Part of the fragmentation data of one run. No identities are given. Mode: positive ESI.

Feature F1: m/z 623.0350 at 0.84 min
540.0040 100
623.0353 90
477.9889 40
558.0162 40
393.9690 28
475.9932 26
455.9872 21
415.9756 15
413.9765 15
289.9470 13
351.9597 13
331.9559 12
541.0059 10
478.9871 7
269.9347 7
457.9808 7
353.9523 7
280.0931 6
395.9734 6
329.9526 6
287.9391 5
291.9388 5
290.9206 5
371.9632 5
352.9408 5
247.9347 5
349.9626 5
411.9789 4
476.9972 4
240.0258 4
391.9676 4
204.9739 4
333.9526 4
208.9655 4
221.0207 4
373.9633 4

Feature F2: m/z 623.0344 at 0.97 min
540.0051 100
623.0313 93
477.9900 37
558.0178 29
475.9953 26
393.9712 22
455.9868 19
413.9767 15
415.9730 15
541.0070 14
331.9520 14
421.2350 9
351.9617 8
289.9460 7
457.9842 5
353.9549 5
478.9835 5
333.9490 5
395.9666 5
125.9921 5
287.9469 4
559.0117 4
291.9384 4
329.9623 4
416.9617 4
414.9676 4
373.9640 4
352.9478 4
292.9271 3
391.9738 3

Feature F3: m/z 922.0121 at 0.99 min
922.0145 100
280.0837 4
789.9689 4
223.0596 3
677.9926 3
296.0400 3
457.0673 2
258.1133 2
234.0165 2
790.0245 2
240.0160 2
221.0053 2
211.0540 2
565.2256 2

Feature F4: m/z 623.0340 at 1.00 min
540.0051 100
623.0319 91
477.9877 45
558.0190 40
475.9926 26
393.9692 25
455.9864 22
415.9706 17
413.9755 17
541.0079 16
331.9538 15
351.9572 11
457.9845 8
289.9431 7
269.9406 7
478.9787 6
353.9560 6
125.9926 5
291.9373 5
395.9611 5
311.9445 5
349.9648 5
287.9451 5
290.9250 5
329.9586 5
274.9347 5
391.9739 4
373.9650 4
416.9499 4
421.2224 4
309.9460 4
333.9471 4
559.0252 4
411.9780 3
247.9344 3

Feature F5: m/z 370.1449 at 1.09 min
121.0639 100
138.0889 51
223.0595 49
194.1184 48
162.0566 31
178.0674 24
195.1177 16
238.0952 12
143.0808 12
192.0882 12
121.0364 11
179.0753 11
122.0674 11
203.0213 11
224.0631 10
161.0562 10
130.0521 9
194.0948 9
161.0804 9
163.0729 9
190.0698 8
131.0323 7
141.0174 7
170.1061 7
113.0162 7
105.0342 7
105.0714 6
133.0630 6
227.0832 6
272.8936 6
180.0638 6
258.0637 6

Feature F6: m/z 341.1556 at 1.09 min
112.0490 100
327.0806 33
165.0550 18
127.0738 11
121.0605 9
165.0865 9
168.0728 7
163.0857 7
251.0395 7
327.0286 6
147.0444 6
130.0532 6
176.0339 6
220.1020 5
223.0672 5
95.0141 5
178.0767 5
114.0246 5
120.0781 5
206.0480 4
156.0557 4
309.0635 4
281.1354 4
209.1023 4
339.1852 4
195.0841 4

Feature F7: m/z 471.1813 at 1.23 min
112.0508 100
126.0655 20
136.0629 11
112.0240 10
113.0564 8
113.0235 5
269.0904 5
129.0987 4
251.0546 4
425.1617 4
243.0860 4
183.0702 4
134.0225 4
263.1734 4
188.0375 4

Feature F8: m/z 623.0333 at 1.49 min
540.0063 100
623.0309 88
477.9895 46
558.0204 33
475.9931 29
455.9896 25
393.9722 25
415.9723 14
413.9749 14
331.9524 13
541.0120 12
351.9593 10
289.9458 8
457.9804 7
290.9258 6
478.9856 6
353.9550 6
329.9572 5
287.9474 5
395.9661 5
559.0218 5
371.9677 5
333.9493 5
309.9514 4
373.9628 4
125.9910 4
291.9395 4
311.9476 4
274.9354 3
391.9730 3
349.9645 3
416.9580 3
269.9396 3
248.9814 3

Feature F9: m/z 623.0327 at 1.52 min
540.0058 100
623.0312 88
477.9897 42
558.0172 36
393.9702 24
475.9928 20
455.9844 20
413.9788 18
415.9724 16
331.9551 14
541.0074 11
351.9573 10
289.9428 7
457.9793 6
333.9469 5
395.9661 5
291.9392 4
290.9272 4
269.9373 4
287.9495 4
602.0228 4
329.9566 4
416.9609 4
353.9510 4
373.9663 4
559.0173 4
311.9489 4
309.9539 4
125.9900 4
478.9909 3
204.9733 3

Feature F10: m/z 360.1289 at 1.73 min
105.0331 100
121.0670 47
149.0553 20
180.0688 16
146.0597 14
147.0868 12
186.0510 11
136.0770 10
182.0780 9
106.0384 8
183.0974 8
158.0504 7
103.0500 6
181.0473 6
202.0518 6
147.0655 6
134.0535 6
141.0214 5
147.0460 5
216.0321 5
104.9317 5
140.0736 5
143.0792 5
178.0475 5
130.1074 5
183.1359 5
147.1179 5

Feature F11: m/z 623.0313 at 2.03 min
540.0056 100
623.0330 92
558.0184 33
477.9889 33
475.9952 25
393.9675 22
455.9876 21
413.9767 15
331.9542 14
415.9703 13
541.0089 12
351.9601 10
289.9429 7
457.9832 6
478.9828 6
559.0232 5
353.9551 5
395.9615 5
373.9613 4
352.9478 4
290.9305 4
291.9418 4
329.9579 4
247.9327 4
333.9460 4
311.9475 4
274.9304 4
269.9376 4
287.9438 3
309.9530 3

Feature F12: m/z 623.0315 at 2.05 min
540.0052 100
623.0322 99
477.9909 42
558.0175 37
393.9718 23
475.9931 22
455.9862 19
413.9776 16
415.9687 16
541.0114 14
331.9544 12
351.9612 10
289.9411 8
457.9843 7
287.9472 6
478.9867 6
395.9691 6
269.9359 5
353.9532 5
329.9565 5
391.9773 5
309.9498 4
352.9461 4
274.9344 4
290.9265 4
311.9485 4
559.0258 4
125.9897 4
416.9588 4
414.9702 4
494.0001 4
476.9947 4
267.9408 4
333.9491 3
349.9676 3
373.9633 3

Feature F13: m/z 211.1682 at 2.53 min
120.0787 100
103.0520 41
121.0845 23
136.0712 20
133.1020 13
128.0613 13
107.0834 10
185.0649 10
109.0629 9
135.0408 9
98.0590 8
139.0600 8
134.1098 6
140.0480 6
120.0336 6
104.0575 5
195.0494 5
110.0691 5
133.0314 5
106.0718 5
122.0679 5
107.0452 5
136.0220 5
157.0561 5
122.0861 5
140.0688 4
138.0407 4
145.0704 4
147.0276 4
153.0897 4
183.1493 4
129.0546 4
191.0922 4

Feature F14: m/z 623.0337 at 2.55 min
623.0318 100
540.0070 98
477.9880 36
558.0167 28
455.9878 26
393.9709 22
475.9948 21
413.9755 14
331.9539 12
541.0117 12
415.9706 12
351.9579 10
289.9434 7
457.9842 6
478.9866 5
353.9550 5
291.9377 5
373.9620 4
559.0193 4
290.9243 4
329.9594 4
349.9653 4
292.9247 4
539.8740 4
333.9481 4
269.9364 4
391.9781 3

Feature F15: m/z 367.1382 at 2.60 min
133.0643 100
107.0494 20
141.0165 19
113.0241 10
191.1048 10
193.0442 6
95.0109 6
121.0640 6
193.0866 5
134.0556 3
105.0709 3
157.0646 3
147.0433 3
155.0971 3
101.0220 3
142.0179 3
222.0026 3
138.0526 3
189.1021 2
145.0688 2
283.0736 2
136.0471 2
115.0575 2
131.0373 2
173.0995 2
180.0959 2
119.0510 2
137.0629 2
175.0789 2
119.0908 2
145.0503 2
260.0685 2
142.0746 2
105.0501 2
192.0883 2
239.0569 2

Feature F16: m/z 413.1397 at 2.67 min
237.1096 100
151.0753 12
238.1105 11
219.1003 6
163.0752 5
187.1061 5
219.0642 5
223.0982 4
131.0483 4
238.1473 3
130.0655 3
138.0640 3
221.1401 3
239.1213 3
237.0241 3
203.1044 3
197.1231 3
221.0893 2
242.1840 2
180.0661 2
133.0976 2
183.0760 2
157.0980 2
151.0410 2
413.1454 2
135.1158 2
184.0781 2
313.0926 2
191.0728 2
205.0877 2
212.0706 2
199.0253 2
149.1357 2
154.0858 2
168.1010 2
161.0959 2

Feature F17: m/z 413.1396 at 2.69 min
237.1086 100
151.0733 11
238.1098 11
187.1055 5
219.0935 5
219.0646 4
141.0211 2
137.0580 2
239.1055 2
220.1359 2
234.0894 2
191.0682 2
163.0732 2
171.1227 2
189.1307 2
131.0872 2
180.1120 2
183.1168 2
188.0782 2
219.1597 1
200.0680 1
176.0659 1
138.0925 1
240.0385 1
147.0639 1
166.0876 1
235.0578 1
259.0778 1
223.0986 1
187.0813 1
411.1999 1
220.1055 1
235.1671 1
306.1607 1
161.0625 1
241.0950 1

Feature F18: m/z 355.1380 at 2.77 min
137.0598 100
179.1075 19
163.0773 14
138.0618 13
161.0991 7
137.0923 7
109.0673 6
180.0704 6
133.0676 5
133.0931 5
179.0688 5
150.0589 4
163.1180 4
181.0562 3
175.0924 3
119.0851 3
178.0617 3
229.0923 3
131.0356 3
181.1127 3
166.0541 3
163.0500 3
197.1200 3
189.0997 3
138.0371 3
164.0742 3
276.1257 3
159.0766 3
147.0417 3
180.0950 2
227.0446 2
187.0786 2
251.0553 2
127.0280 2
120.0542 2
105.0689 2

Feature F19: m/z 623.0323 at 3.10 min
540.0063 100
623.0311 87
477.9891 36
558.0168 29
475.9934 20
393.9708 19
455.9871 16
415.9743 13
413.9739 13
541.0070 12
331.9528 11
351.9616 9
289.9446 8
457.9816 7
373.9659 4
353.9508 4
395.9656 4
559.0204 4
311.9489 4
269.9405 4
329.9579 4
478.9890 4
287.9477 4
291.9398 4

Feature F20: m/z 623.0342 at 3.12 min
540.0043 100
623.0318 92
477.9880 40
558.0187 32
475.9957 28
393.9711 23
455.9882 22
415.9752 18
413.9779 15
541.0077 14
331.9519 13
351.9599 10
457.9852 8
289.9416 8
287.9447 5
290.9287 5
559.0149 5
478.9900 5
269.9373 5
291.9397 4
373.9608 4
353.9564 4
267.9429 4
416.9613 4
333.9470 4
329.9610 4
292.9268 4
309.9514 4
349.9688 4
411.9764 3
311.9459 3
247.9306 3
476.9949 3

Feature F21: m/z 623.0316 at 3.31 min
540.0060 100
623.0319 93
477.9889 37
558.0170 32
475.9937 23
393.9702 23
455.9867 22
413.9776 17
415.9731 13
331.9538 13
541.0090 13
351.9609 8
289.9416 8
457.9842 6
353.9526 5
373.9636 5
269.9355 5
290.9273 5
478.9818 5
333.9515 4
287.9476 4
291.9373 4
395.9665 4
559.0229 4
274.9330 4
245.9378 4
125.9907 4

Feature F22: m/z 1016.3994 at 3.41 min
460.2505 100
478.2618 52
335.2343 40
496.2717 32
512.2666 29
461.2534 26
494.2522 20
476.2455 17
479.2642 17
514.2758 15
458.2379 15
336.2414 13
528.2660 11
462.2498 10
333.2169 9
530.2743 9
497.2743 8
495.2599 8
513.2668 7
353.2470 7
126.0188 6
480.2587 5
515.2837 5
317.2294 5
510.2568 5
529.2657 5
498.2708 5
532.2996 5
477.2441 4
229.1166 4
351.2283 4
459.2448 4
309.0818 4
208.0617 4
354.2537 3
478.1800 3

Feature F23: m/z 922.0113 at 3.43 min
922.0115 100
478.2609 43
460.2498 39
462.2652 32
496.2710 26
335.2342 23
461.2540 15
479.2610 13
514.2814 10
463.2641 10
480.2769 9
494.2518 9
476.2436 9
497.2654 8
336.2396 7
337.2466 7
353.2457 6
333.2184 5
515.2846 5
458.2379 5
498.2680 5
126.0209 4
208.0642 4
227.1391 4
448.2545 3
351.2261 3
481.2649 3
514.2154 3
532.3008 3
512.2675 3
464.2694 2
477.2263 2
789.9824 2
253.1579 2
459.2402 2
495.2617 2

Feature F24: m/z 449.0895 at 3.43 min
271.0623 100
305.1143 31
107.0480 23
265.1266 21
333.1137 20
295.1322 18
272.0591 15
277.1219 13
241.1234 12
145.0664 10
135.1157 10
186.0676 9
334.1151 9
133.0660 9
179.1108 9
253.1203 8
171.0806 8
293.1107 8
185.0585 8
149.0997 8
173.0576 8
267.1346 8
306.1290 8
294.1247 7
161.1297 7
175.1091 7
143.0849 7
161.0572 7
147.0810 6
159.1242 6
187.0141 6
137.1295 6
242.1112 6
212.0856 6
133.0996 6
141.0199 6

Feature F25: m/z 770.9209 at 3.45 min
496.2705 100
478.2593 53
514.2805 52
497.2737 30
460.2493 28
335.2346 17
479.2636 16
515.2844 16
498.2723 9
461.2532 9
353.2456 7
480.2639 5
516.2834 5
336.2384 5
462.2579 5
371.2571 2
378.1720 2
317.2235 2
499.2745 2
354.2493 2
352.1554 1
126.0214 1
227.1418 1
253.1578 1
463.2631 1
481.2616 1
337.2474 1

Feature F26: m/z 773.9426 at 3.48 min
462.2652 100
480.2753 43
463.2686 30
498.2859 29
337.2504 15
481.2789 13
516.2971 11
499.2899 9
464.2657 9
482.2761 4
338.2543 4
517.3002 3
500.2874 3
319.2415 2
465.2683 2
126.0218 2
227.1423 1
518.2995 1
208.0633 1

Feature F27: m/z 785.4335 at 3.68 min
462.2658 100
480.2772 32
463.2691 32
337.2507 20
498.2885 15
484.2372 11
481.2801 10
464.2685 9
538.2789 6
338.2537 5
499.2914 5
485.2391 5
516.2964 5
502.2487 4
520.2611 4
319.2418 3
486.2332 3
482.2778 3
227.1422 2
126.0214 2
539.2815 2
465.2667 2
208.0639 2
500.2897 2
517.3037 2
503.2520 1
352.1546 1
540.2838 1
227.1782 1
504.2463 1
521.2637 1
209.1326 1

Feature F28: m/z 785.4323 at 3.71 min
462.2650 100
480.2763 34
463.2688 31
337.2511 20
498.2864 14
484.2357 12
481.2772 10
464.2678 9
338.2556 6
538.2761 6
485.2377 5
499.2908 5
319.2399 4
516.2911 4
502.2465 3
520.2602 3
482.2741 3
486.2335 3
227.1444 2
539.2768 2
126.0212 2
465.2687 2
503.2528 2
517.2979 2
521.2652 2
352.1562 1
208.0641 1
500.2887 1

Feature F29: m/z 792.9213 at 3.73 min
462.2655 100
480.2748 35
463.2694 31
337.2515 20
498.2883 15
538.2672 14
500.2134 10
481.2792 9
464.2658 9
554.2484 8
338.2541 7
518.2257 6
539.2718 5
499.2899 4
319.2381 4
540.2646 4
501.2146 4
516.2880 3
482.2740 3
555.2480 2
126.0220 2
536.2308 2
208.0652 2
227.1449 2
465.2731 2
500.2793 2
520.2524 2
315.2645 2
484.2248 2
502.2355 2
556.2496 1
320.2450 1
352.1617 1
519.2380 1
227.1801 1
213.1613 1

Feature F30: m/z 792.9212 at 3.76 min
462.2660 100
463.2687 32
480.2761 31
337.2498 19
498.2873 14
500.2122 14
464.2670 10
481.2770 9
554.2450 7
518.2250 6
338.2549 5
499.2899 5
501.2167 4
538.2683 4
319.2399 4
482.2796 3
516.2972 3
555.2427 2
519.2264 2
227.1411 2
536.2360 2
126.0201 2
208.0642 2
465.2720 2
539.2666 2
502.2113 2
517.3069 1
500.2950 1
209.1332 1
484.2367 1
227.1782 1
572.2603 1
352.1583 1
520.2565 1
420.2214 1
320.2438 1

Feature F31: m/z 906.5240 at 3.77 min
462.2652 100
463.2694 32
480.2762 24
337.2500 23
498.2877 10
464.2654 8
481.2808 7
338.2522 6
319.2383 4
499.2929 3
126.0219 3
516.2921 2
208.0625 2
482.2794 2
227.1430 2
352.1552 1
320.2429 1
465.2746 1

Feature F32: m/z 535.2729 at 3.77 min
462.2651 100
337.2515 35
463.2689 34
500.2146 33
518.2244 24
520.2555 21
502.2501 15
484.2380 12
464.2692 12
319.2422 10
338.2552 9
519.2283 9
501.2158 9
208.0635 7
480.2782 6
126.0230 6
227.1439 6
209.1317 4
227.1803 4
148.0038 3
159.1166 3
199.1490 3
481.2493 3
211.1478 3
241.1972 3
213.1640 3
521.2646 2
368.1890 2
320.2414 2
465.2691 2
225.1600 2
503.2221 2
498.2849 2
352.1584 2
229.1589 2
228.1429 2

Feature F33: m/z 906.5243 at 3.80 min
462.2666 100
463.2683 29
480.2772 26
337.2511 24
464.2675 9
498.2852 8
481.2774 7
338.2585 5
319.2397 5
126.0214 3
208.0637 2
227.1430 2
482.2810 2
463.1794 2
209.1322 2
516.2959 2
320.2479 2
213.1664 2
465.2746 2
500.2973 1
227.1813 1
499.2989 1
352.1657 1
420.2102 1
339.2501 1
199.1465 1

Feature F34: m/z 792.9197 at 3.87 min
462.2651 100
480.2755 34
463.2699 29
337.2512 22
498.2865 15
500.2135 13
481.2798 10
464.2658 9
554.2432 7
518.2261 5
338.2532 5
516.2977 5
499.2917 4
319.2397 4
501.2158 4
482.2756 3
555.2476 2
536.2341 2
126.0211 2
227.1452 2
502.2164 2
465.2654 2
538.2660 1
517.2979 1
500.2885 1
208.0626 1
519.2290 1
484.2399 1
520.2470 1
320.2440 1
724.3787 1
352.1562 1
209.1339 1
723.8722 1

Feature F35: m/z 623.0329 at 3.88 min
623.0310 100
540.0048 97
477.9893 42
558.0151 34
475.9937 26
393.9686 22
455.9860 20
413.9758 14
415.9669 13
541.0062 12
331.9512 12
351.9592 9
457.9842 8
289.9414 7
478.9833 5
559.0201 5
290.9272 5
353.9527 5
373.9645 5
125.9917 4
287.9467 4
291.9402 4
395.9667 4
329.9572 4
352.9440 4
416.9598 4

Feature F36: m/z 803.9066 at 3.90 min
462.2682 100
500.2159 50
554.2460 42
732.3636 32
731.8578 31
480.2786 27
463.2702 26
740.8658 22
732.8621 21
518.2227 20
337.2509 18
484.2437 18
733.3691 18
536.2388 18
741.3634 16
538.2721 16
741.8660 16
498.2837 14
520.2568 14
501.2183 13
750.8511 13
749.8691 13
502.2436 12
481.2784 11
723.3663 11
750.3764 11
786.3919 10
555.2436 10
758.8830 10
759.3747 9
733.8701 9
722.8530 9
723.8599 9
777.4011 9
519.2311 8
521.2576 8

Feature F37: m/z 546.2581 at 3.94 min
369.1322 100
538.2670 85
539.2698 37
370.1371 24
540.2690 24
520.2585 19
546.2571 10
521.2595 10
484.2355 9
502.2429 8
462.2679 7
371.1469 6
536.2350 6
541.2679 6
367.1140 5
522.2567 5
351.1190 5
297.0756 5
503.2549 4
279.0647 4
463.2702 3
485.2317 3
504.2471 3
537.2369 3
337.2524 2
283.0600 2
516.1872 2
353.1340 2
369.0181 2
542.2628 2
539.1518 2
523.2432 2
319.2316 2
368.1166 2
543.2598 2
349.1065 2

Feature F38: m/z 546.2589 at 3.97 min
538.2685 100
369.1306 65
539.2704 43
540.2686 30
520.2565 22
370.1366 20
546.2596 14
484.2379 12
502.2487 11
521.2590 11
536.2357 10
541.2717 10
462.2664 9
522.2515 7
351.1201 6
503.2456 5
371.1410 5
485.2392 4
486.2402 4
337.2527 4
540.1783 3
537.2469 3
504.2487 3
297.0746 3
542.2676 3
279.0648 2
259.1435 2
534.2029 2
352.1235 2
367.1124 2
517.1948 2
543.2731 2
523.2670 2
209.1309 2
518.2303 2
148.0034 1

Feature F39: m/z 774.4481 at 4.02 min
462.2658 100
464.2805 83
480.2761 41
463.2682 25
465.2840 23
337.2501 20
498.2879 17
481.2779 10
482.2916 9
500.2141 8
466.2840 8
516.3013 6
499.2896 5
319.2424 5
483.2800 4
339.2659 4
338.2602 4
502.2360 4
554.2432 4
208.0641 4
484.2393 3
462.1566 3
259.1450 3
126.0224 3
538.2689 3
518.2247 3
522.2703 3
501.2166 2
385.3040 2
536.2388 2
500.2937 2
201.1656 2
517.2988 2
520.2512 2
482.2268 2
227.1471 2

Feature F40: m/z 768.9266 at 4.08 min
464.2803 100
465.2840 31
482.2907 12
466.2828 9
500.3021 7
502.2303 6
339.2658 5
483.2934 3
501.3044 2
467.2824 2
503.2313 1
208.0630 1
340.2701 1
538.2518 1
201.1645 1
126.0211 1
520.2378 1
215.1804 1
484.2973 1
354.1703 1
321.2561 1

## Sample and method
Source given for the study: animalia
Acquired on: maXis
Preparation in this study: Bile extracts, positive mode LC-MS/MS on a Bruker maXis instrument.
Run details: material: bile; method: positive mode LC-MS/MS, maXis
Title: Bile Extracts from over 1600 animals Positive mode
